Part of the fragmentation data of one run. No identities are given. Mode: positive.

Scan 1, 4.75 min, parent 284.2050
big peaks: m/z 159.067 172.077 175.064 184.076 284.201
mid-size peaks: m/z 146.058 173.080 185.084 186.088
small peaks: m/z 129.074 131.058 132.045 133.050 145.051 147.068 160.076 166.066 168.080 170.062 171.065 174.057 176.069 183.070 184.786 187.094 188.069 189.078 198.093 199.090 200.106 202.093 212.079 213.076 214.119 220.850 229.003

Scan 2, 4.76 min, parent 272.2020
big peaks: m/z 159.069 175.064 184.077 270.187 272.201
mid-size peaks: m/z 172.074 185.083 186.084
small peaks: m/z 131.073 144.109 147.062 157.962 158.055 160.073 162.066 168.081 173.080 174.062 179.068 184.880 187.062 188.069 189.063 198.082 200.069

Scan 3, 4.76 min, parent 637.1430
big peaks: m/z 260.168 276.929 294.943 536.088 537.087
mid-size peaks: m/z 83.064 135.117 139.118 171.141 175.059 175.140 176.061 188.072 224.072 244.168 247.938 261.173 287.014 289.012 296.939 298.986 307.016 312.962 314.187 320.083 326.236 333.989 337.207 341.233 378.983 459.093 492.106 518.611 538.086 602.081 637.142

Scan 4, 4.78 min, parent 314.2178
big peaks: m/z 158.061 159.067 160.072 172.075 184.074 198.090
mid-size peaks: m/z 146.059 162.054 173.081 174.056 175.063 176.070 183.069 186.090 188.071 196.076 199.099 202.086 210.091 212.108 216.104 226.123 296.199
small peaks: m/z 130.062 144.045 145.048 161.076 185.080 187.099 197.083 200.103 224.104 230.124 239.135 244.140 297.207

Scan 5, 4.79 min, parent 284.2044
big peaks: m/z 159.068 175.062 184.076 284.202
mid-size peaks: m/z 160.078 168.081 172.075 173.080 185.084 186.061 188.070
small peaks: m/z 145.056 146.061 147.067 156.077 158.061 162.056 174.058 176.072 183.073 187.092 189.078 192.055 193.985 198.089 200.082 201.053 202.082 203.073 204.101 210.098 212.066 213.104 226.124 227.088 269.336

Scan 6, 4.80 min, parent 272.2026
big peaks: m/z 159.069 184.076 270.186 272.200
mid-size peaks: m/z 168.077 172.074 175.069 185.082 186.082 188.071 198.089
small peaks: m/z 84.957 119.072 146.057 147.069 160.080 161.069 173.083 176.069 183.068 190.090 199.105 200.069 226.090

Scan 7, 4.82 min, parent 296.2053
big peaks: m/z 159.069 172.075 184.075 210.093 296.202
mid-size peaks: m/z 160.076 173.081 183.068 185.086 196.075 197.079 198.093 211.097 212.108
small peaks: m/z 105.032 119.045 130.061 143.100 145.057 146.058 147.069 156.083 158.067 174.079 176.069 177.042 186.090 188.074 199.096 209.091 214.119 217.039 224.107 225.115 226.122 236.099

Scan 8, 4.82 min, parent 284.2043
big peaks: m/z 159.068 172.077 175.064 184.076 186.056 188.070
mid-size peaks: m/z 146.060 147.068 160.073 168.077 173.080 174.056 185.079 198.093 212.075 228.994
small peaks: m/z 107.119 119.075 124.958 134.060 144.078 145.051 158.058 162.053 170.066 176.064 187.062 189.074 196.863 200.091 202.089 209.186 214.124 228.129 229.061 259.072

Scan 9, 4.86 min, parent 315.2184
big peaks: m/z 158.058 159.069 162.057 172.074 173.078 174.056 183.068 184.077 185.081 198.092 199.095 254.154 315.214
mid-size peaks: m/z 86.096 118.066 120.041 144.046 145.049 146.061 156.075 160.076 175.062 176.074 186.059 187.090 196.074 197.078 201.078 211.090 212.110 226.122 240.135 268.163 269.221 296.203 313.240

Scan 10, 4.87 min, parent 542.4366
big peaks: m/z 286.182 288.197
mid-size peaks: m/z 146.059 255.242 287.192 289.197 328.231 442.491
small peaks: m/z 174.062 195.114 244.152 260.172 288.359 289.917 290.208 296.211 300.206 302.164 308.171 315.210 343.250 364.080 401.226 433.954 446.361

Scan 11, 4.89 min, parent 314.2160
big peaks: m/z 184.075 198.091 314.213
mid-size peaks: m/z 158.060 159.070 160.078 162.056 172.076 174.056 176.068 183.071 185.081 199.094 202.088 212.104 240.137
small peaks: m/z 130.065 144.046 146.060 147.066 156.080 168.082 170.062 175.062 177.062 186.068 188.073 200.080 203.092 213.097 226.122 254.160 268.171 272.198 282.185 296.205

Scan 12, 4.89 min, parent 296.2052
big peaks: m/z 159.070 172.078 184.076 185.085 198.094 210.094 211.097
mid-size peaks: m/z 127.054 145.055 156.077 158.063 160.077 173.082 175.064 183.068 186.083 196.073 197.079 226.128 263.117
small peaks: m/z 154.057 165.058 170.066 179.110 193.134 194.127 199.105 200.105 208.891 209.085 212.106 224.111 235.156 238.121 240.141 268.166

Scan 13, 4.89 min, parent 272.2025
big peaks: m/z 159.068 172.074 175.068 184.074 185.082 270.187 272.201
mid-size peaks: m/z 138.030 147.067 169.086 173.080 174.090 186.083 188.074 191.067 200.099 235.013
small peaks: m/z 158.927 168.083 183.073 198.099 199.105 204.065 210.091 235.238 255.940

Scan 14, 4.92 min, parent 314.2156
big peaks: m/z 184.075 198.092 314.213
mid-size peaks: m/z 158.059 159.068 162.057 172.074 174.056 175.062 183.070 185.081 199.093 212.108 226.124 240.141 254.158 312.204
small peaks: m/z 130.064 146.062 148.068 156.080 160.074 171.072 173.084 176.072 186.058 187.093 188.073 196.075 200.071 202.088 203.085 214.114 216.111 268.166 296.201

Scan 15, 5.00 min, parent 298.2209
big peaks: m/z 159.066 298.217
mid-size peaks: m/z 160.068 172.079 184.077 185.080 186.088 198.090 200.098 296.203
small peaks: m/z 130.068 132.078 145.051 146.063 161.126 168.080 170.091 173.080 175.073 177.069 187.062 194.092 199.091 202.075 210.095 212.106 215.062 216.101 217.096 227.136 228.117 235.169 240.141 254.148

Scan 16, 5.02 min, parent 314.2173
big peaks: m/z 146.061 159.068 172.076 175.063 176.069 188.072 312.233
mid-size peaks: m/z 147.068 160.071 162.055 173.081 174.056 184.077 186.079 189.075 198.092 200.097 202.086 216.103
small peaks: m/z 130.069 132.042 133.055 144.053 158.061 163.058 185.079 187.085 190.079 199.091 201.076 214.115 217.114 228.139 268.207 273.136 298.211

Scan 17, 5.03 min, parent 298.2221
big peaks: m/z 184.077 298.219
mid-size peaks: m/z 159.067 172.077 185.083 186.090
small peaks: m/z 158.061 160.073 168.082 173.081 187.094 198.092 200.106 212.106 228.138

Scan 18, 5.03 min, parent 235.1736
big peaks: m/z 179.106 180.113
mid-size peaks: m/z 108.052 123.049 160.084 163.082 180.041 191.146 201.858 219.138

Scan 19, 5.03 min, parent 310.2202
big peaks: m/z 159.067 172.075 184.075 210.093 310.216
mid-size peaks: m/z 81.072 146.059 160.076 173.074 174.059 175.062 176.071 183.069 185.082 186.086 188.070 196.077 198.090 200.102 212.109 224.107
small peaks: m/z 115.041 119.086 130.065 131.073 132.044 145.054 147.062 158.069 171.006 199.102 201.069 213.108 225.123 227.088 270.038

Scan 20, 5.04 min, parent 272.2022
big peaks: m/z 159.067 172.076 184.075 270.188 272.199
mid-size peaks: m/z 95.082 117.057 146.059 160.070 168.079 173.083 175.063 185.077 186.081 198.093 201.113
small peaks: m/z 157.090 174.087 176.078 188.074 199.096 200.078 258.157

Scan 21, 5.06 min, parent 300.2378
big peaks: m/z 159.069 298.218 300.234
mid-size peaks: m/z 172.077 184.076 185.082
small peaks: m/z 160.072 161.076 168.082 173.083 186.091 198.093 199.096 200.107

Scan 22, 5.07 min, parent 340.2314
big peaks: m/z 159.068 160.078 172.079 184.076 198.095 340.227
mid-size peaks: m/z 146.026 154.069 158.062 162.057 168.071 170.074 173.074 176.069 178.079 178.973 180.931 181.094 183.067 186.061 196.074 199.092 200.071 201.084 210.096 214.082 224.105 226.135 227.135 236.971 238.127 242.120 252.137 280.177 319.900 322.215

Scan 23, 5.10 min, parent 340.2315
big peaks: m/z 172.074 184.076 186.056 196.074 198.093 340.227
mid-size peaks: m/z 91.055 95.082 106.066 145.051 156.081 158.056 159.068 160.081 162.049 162.130 176.070 177.068 183.069 185.080 197.077 201.076 202.098 210.092 214.086 224.110 225.118 226.128 238.120 252.142 256.112 266.165 269.116 294.187 322.207
small peaks: m/z 213.112

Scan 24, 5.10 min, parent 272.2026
big peaks: m/z 159.066 172.077 184.074 270.186 272.199
mid-size peaks: m/z 160.071 173.081 175.067 185.088 186.064 188.066
small peaks: m/z 138.982 168.076 169.086 174.053 174.946 176.065 198.085 200.104 201.957 214.081 225.074 229.987 244.177

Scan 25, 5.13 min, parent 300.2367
big peaks: m/z 159.069 172.076 184.075 185.082 298.217
mid-size peaks: m/z 160.070 173.081 175.067 186.088
small peaks: m/z 121.098 126.086 132.079 145.051 146.061 147.061 158.058 168.091 170.057 174.895 176.069 183.072 187.096 188.074 198.101 199.105 200.110 212.109 214.119 215.120 221.076 226.089 228.149 237.088 240.131 255.198 264.172

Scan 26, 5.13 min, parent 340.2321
big peaks: m/z 95.045 116.052 130.060 154.068 156.085 158.058 159.066 160.072 162.049 172.072 174.053 176.069 178.053 181.051 183.064 184.074 188.074 196.075 197.077 198.089 199.091 201.105 212.095 214.088 224.112 226.118 238.126 252.140 257.164 275.088 300.095 312.243 322.184
mid-size peaks: m/z 105.031 163.057 208.072

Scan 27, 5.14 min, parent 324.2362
big peaks: m/z 184.074 198.094 199.099 324.232
mid-size peaks: m/z 100.017 145.058 146.032 158.058 159.069 160.071 172.058 173.079 178.032 180.045 185.092 190.037 191.031 200.093 212.109
small peaks: m/z 149.140 197.077 198.217 211.098 250.140 282.227 297.154

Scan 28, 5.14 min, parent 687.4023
big peaks: m/z 85.098 286.176 288.192 309.169 315.103 353.228 354.224 368.654 371.204 395.276 396.295 517.265 541.326
mid-size peaks: m/z 147.069 197.042 205.076 209.112 210.048 258.136 263.055 287.183 289.144 307.158 327.186 333.110 343.154 357.186 383.137 387.203 389.137 438.330 463.228 475.407 503.247 542.123 552.037

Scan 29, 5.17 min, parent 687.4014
big peaks: m/z 307.155 309.169 315.106 353.225 395.276 396.284 541.331 687.392
mid-size peaks: m/z 87.043 169.047 185.166 197.046 205.076 211.134 225.149 236.069 285.116 287.218 288.210 297.242 307.011 310.176 317.102 328.207 333.117 366.126 381.132 400.966 453.336 481.290 487.491 503.237 505.253 517.265 518.251 542.339

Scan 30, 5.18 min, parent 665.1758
big peaks: m/z 135.118 149.137 153.127 167.144 171.140 185.154 239.091 275.112 286.179 288.193 294.941 564.118 565.118
mid-size peaks: m/z 85.027 97.067 121.098 147.069 159.061 168.153 172.143 175.061 181.161 183.064 188.074 189.148 199.060 203.161 276.931 289.014 289.203 307.020 333.987 441.137 562.115 563.108 566.123

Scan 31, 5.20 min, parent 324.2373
big peaks: m/z 159.070 172.077 184.076 198.091 324.233
mid-size peaks: m/z 160.076 173.081 185.084 186.091 199.099 210.091
small peaks: m/z 91.055 118.066 120.041 129.067 146.031 162.058 168.085 170.061 182.098 183.071 190.026 196.080 197.089 200.111 211.101 212.110 214.124 224.105 225.110 226.121 239.131 252.136 254.157 255.165 256.174

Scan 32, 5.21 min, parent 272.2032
big peaks: m/z 159.068 184.076 270.185 272.202
mid-size peaks: m/z 145.043 147.062 172.073 173.080 175.066 183.068 186.095
small peaks: m/z 146.063 157.090 158.058 160.063 184.178 185.096 188.074 191.049 198.117 200.114 204.092 228.136 252.150

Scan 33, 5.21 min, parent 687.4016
big peaks: m/z 353.234 354.232 395.273 687.402
mid-size peaks: m/z 146.028 153.137 169.049 183.097 190.873 225.156 230.125 231.053 236.069 253.103 289.188 307.153 309.162 310.183 315.105 316.132 324.236 333.122 343.247 355.233 356.234 357.193 359.171 371.207 407.184 416.042 518.247 541.342 683.419 684.440 685.443
small peaks: m/z 221.039

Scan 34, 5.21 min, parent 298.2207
big peaks: m/z 172.078 175.063 298.218
mid-size peaks: m/z 130.061 145.051 159.072 168.085 173.088 184.075 185.088 186.097 197.087 198.099 199.096 200.105 212.100 214.110 286.182 296.189
small peaks: m/z 187.088 251.119

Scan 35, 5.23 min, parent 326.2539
big peaks: m/z 159.068 172.077 173.082 184.076 198.092 324.233
mid-size peaks: m/z 160.073 183.070 185.083 186.091 199.098 200.107
small peaks: m/z 145.056 146.054 168.083 170.066 174.087 182.097 187.098 190.032 210.095 211.095 212.108 214.125 224.107 225.113 226.122 254.155 256.169

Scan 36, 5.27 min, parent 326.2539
big peaks: m/z 172.076 324.233 326.250
mid-size peaks: m/z 159.068 173.081 184.075 185.085 198.092
small peaks: m/z 158.063 160.075 161.079 168.085 183.072 186.090 187.094 190.036 196.078 199.096 200.104 201.108 210.094 211.089 212.104 214.124 225.115 226.121 256.169

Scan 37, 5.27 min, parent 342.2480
big peaks: m/z 158.059 159.067 162.055 172.074 173.079 176.071 186.096 201.107 324.234
mid-size peaks: m/z 81.069 94.072 130.068 140.104 144.076 145.049 160.068 163.065 168.076 174.056 175.064 178.045 180.007 184.078 188.067 199.096 200.108 202.084 213.104 221.124 226.128 244.138 255.145 268.166 270.195 282.281 325.247

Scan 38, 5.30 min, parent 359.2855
big peaks: m/z 79.053 83.084 97.063 111.078 135.116 153.127 171.137
mid-size peaks: m/z 67.051 69.077 73.024 73.062 81.069 95.078 105.051 107.086 109.103 110.106 115.072 125.093 134.111 136.127 149.132 154.134 172.141 174.053 245.105
small peaks: m/z 157.882 251.088

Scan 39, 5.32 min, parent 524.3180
big peaks: m/z 153.128 211.133 357.187 381.258
mid-size peaks: m/z 135.116 169.039 171.138 172.141 185.012 185.079 187.057 209.074 212.135 245.107 263.115 281.126 287.118 301.093 302.130 305.126 317.135 349.148 350.168 382.261 397.230 415.233
small peaks: m/z 102.093 140.986 154.124 168.010 227.097 255.233 311.115 332.148 411.211 433.247

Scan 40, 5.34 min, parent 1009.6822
big peaks: m/z 153.128 171.139 189.149
mid-size peaks: m/z 135.117 172.142 239.092 293.122 341.269 359.279
small peaks: m/z 85.027 111.045 129.054 147.065 153.058 154.130 171.064 190.151 201.075 257.103 275.114 294.126 323.257 342.269 360.281

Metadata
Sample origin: Pseudomonas aeruginosa
Instrument: microTOF LC
Genotype: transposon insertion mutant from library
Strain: PA14
Extract: ethyl acetate/methanol
Title: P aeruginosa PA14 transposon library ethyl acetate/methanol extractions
